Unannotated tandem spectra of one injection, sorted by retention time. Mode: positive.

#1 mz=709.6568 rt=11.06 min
ProductMz:
59.0639 195.0339 237.0864 409.3837 709.6552
RelativeIntensity:
42 2 6 3 100

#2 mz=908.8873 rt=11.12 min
ProductMz:
577.5134 578.5187 579.5303 580.5330 605.5455 606.5495 607.5555 608.5659 609.5680 633.5775 634.5792 635.5903
RelativeIntensity:
3 8 35 2 17 67 100 33 35 3 10 32

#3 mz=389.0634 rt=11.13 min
ProductMz:
116.9677 134.9780 152.9884 195.0361 329.0086 371.0530 389.0625
RelativeIntensity:
27 3 1 100 1 19 7

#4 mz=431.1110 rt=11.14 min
ProductMz:
116.9682 134.9783 152.9861 195.0349 237.0817 431.1075
RelativeIntensity:
13 2 1 58 100 9

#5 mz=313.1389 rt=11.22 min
ProductMz:
59.0621 59.0675 65.0397 91.0558 105.0338 121.0279 135.1196 149.0240 159.1119 173.1344 205.0868 208.9780 222.1246 226.9920 239.0610 277.2222 296.1936 296.2187
RelativeIntensity:
3 3 2 71 3 2 2 100 3 2 21 2 3 2 3 3 8 4

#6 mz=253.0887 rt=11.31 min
ProductMz:
59.0633 88.9380 114.9510 116.9682 134.9792 152.9914 195.0362 253.0883
RelativeIntensity:
40 2 2 64 6 2 100 13

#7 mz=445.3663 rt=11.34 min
ProductMz:
59.0624 139.0750 165.0929 189.1548 195.0325 227.1466 289.2851 307.3035 333.2407 347.2784 360.1700 385.3553 403.3563 417.3689 427.3684 428.3011 428.3724 445.3682
RelativeIntensity:
2 5 2 2 13 3 10 5 6 2 2 14 4 3 16 5 5 100

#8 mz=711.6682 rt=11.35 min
ProductMz:
59.0632 195.0365 217.0172 237.0807 296.1859 369.3599 676.4205
RelativeIntensity:
100 35 5 33 6 69 28

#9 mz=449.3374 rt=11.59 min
ProductMz:
59.0631 116.9698 195.0359 196.0381 197.0407 217.0164 232.9852 254.9698 254.9787 255.0955 255.1227 368.3409 386.3469 388.9031 388.9611 388.9911 389.0551 449.3384
RelativeIntensity:
61 8 34 8 9 9 10 5 5 9 7 7 7 12 6 9 7 100

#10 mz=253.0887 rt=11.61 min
ProductMz:
59.0633 88.9376 114.9523 116.9682 134.9787 152.9893 195.0361 253.0890
RelativeIntensity:
42 2 2 64 5 3 100 11

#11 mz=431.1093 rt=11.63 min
ProductMz:
116.9681 134.9781 152.9887 195.0356 237.0825 431.1115
RelativeIntensity:
14 3 2 63 100 10

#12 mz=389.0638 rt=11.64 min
ProductMz:
116.9680 134.9782 152.9889 195.0358 329.0078 371.0527 389.0636
RelativeIntensity:
24 4 2 100 2 21 7

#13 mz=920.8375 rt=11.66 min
ProductMz:
149.1346 215.1738 367.3318 369.3511 517.4622 535.4749 573.4785 575.5041 623.5748 647.5709 647.6279 649.5786 726.5543 835.6583 903.6483 903.7284 903.8071 920.8414
RelativeIntensity:
3 3 5 19 3 5 3 3 85 15 4 3 9 7 3 5 5 100

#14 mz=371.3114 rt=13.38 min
ProductMz:
59.0632 116.9679 118.9828 129.0566 134.9774 159.0161 177.0152 184.8556 192.8958 195.0355 252.9530 268.2600 268.9496 310.9956 329.0066 353.0426 354.3713 371.3150
RelativeIntensity:
16 50 3 3 5 3 2 3 2 100 2 3 10 19 19 6 8 9

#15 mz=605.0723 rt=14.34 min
ProductMz:
217.0174 217.1036 411.0464 605.0743
RelativeIntensity:
100 1 96 12

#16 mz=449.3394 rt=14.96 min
ProductMz:
59.0629 116.9672 171.1394 195.0341 197.0440 253.0882 254.9751 255.0994 449.3391
RelativeIntensity:
62 4 3 28 2 1 6 11 100

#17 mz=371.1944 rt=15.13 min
ProductMz:
59.0630 116.9684 129.0544 134.9777 159.0149 184.8572 192.8982 195.0357 232.9832 268.2685 268.9527 293.0041 295.0041 310.9984 329.0073 353.0457 354.3741 371.1916
RelativeIntensity:
20 46 4 3 4 6 2 100 3 3 12 3 3 20 26 8 3 14

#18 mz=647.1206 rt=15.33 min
ProductMz:
217.0175 259.0645 411.0456 453.0906
RelativeIntensity:
34 73 16 100

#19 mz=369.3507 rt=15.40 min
ProductMz:
135.1198 147.1153 149.1343 161.1345 175.0328 175.1534 195.0355 243.2104 257.2210 259.2446 267.9792 268.9632 309.0085 310.9745 324.3228 327.0775 352.2424 369.3485
RelativeIntensity:
2 6 2 6 2 2 5 2 2 2 4 2 10 3 15 4 2 100

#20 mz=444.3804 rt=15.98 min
ProductMz:
59.0629 89.0628 185.1140 238.9993 250.1750 315.1821 384.2104 427.3074 427.3643 427.3979 444.3753
RelativeIntensity:
48 1 24 7 25 18 20 31 3 15 100

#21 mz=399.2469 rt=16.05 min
ProductMz:
59.0631 60.0480 145.0988 155.0844 173.0917 173.1050 175.1115 180.9783 199.0746 217.0186 227.1753 256.9694 299.1633 338.9612 339.1577 340.9495 381.3166 399.2476
RelativeIntensity:
16 2 4 3 5 2 8 2 22 41 3 8 13 65 1 5 38 100

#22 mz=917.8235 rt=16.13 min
ProductMz:
59.0624 822.4808 832.5746 917.8271
RelativeIntensity:
5 3 10 100

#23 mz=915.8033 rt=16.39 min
ProductMz:
59.0629 721.4869 721.5153 833.5751 915.8003
RelativeIntensity:
6 10 2 4 100

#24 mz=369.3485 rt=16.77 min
ProductMz:
59.0620 101.0598 104.9957 135.1151 147.1174 149.1354 161.1304 175.0347 195.0353 217.0143 267.9847 309.0050 310.9812 324.3256 327.0880 352.2430 352.2549 369.3511
RelativeIntensity:
9 5 9 7 7 4 14 6 11 4 12 39 2 87 13 22 4 100

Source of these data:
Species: Homo sapiens
Time: 3 months
Treatment: aromatase inhibitor therapy
Method: positive mode
Clinical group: stopped therapy within 6 months due to arthralgia
Material: serum
Data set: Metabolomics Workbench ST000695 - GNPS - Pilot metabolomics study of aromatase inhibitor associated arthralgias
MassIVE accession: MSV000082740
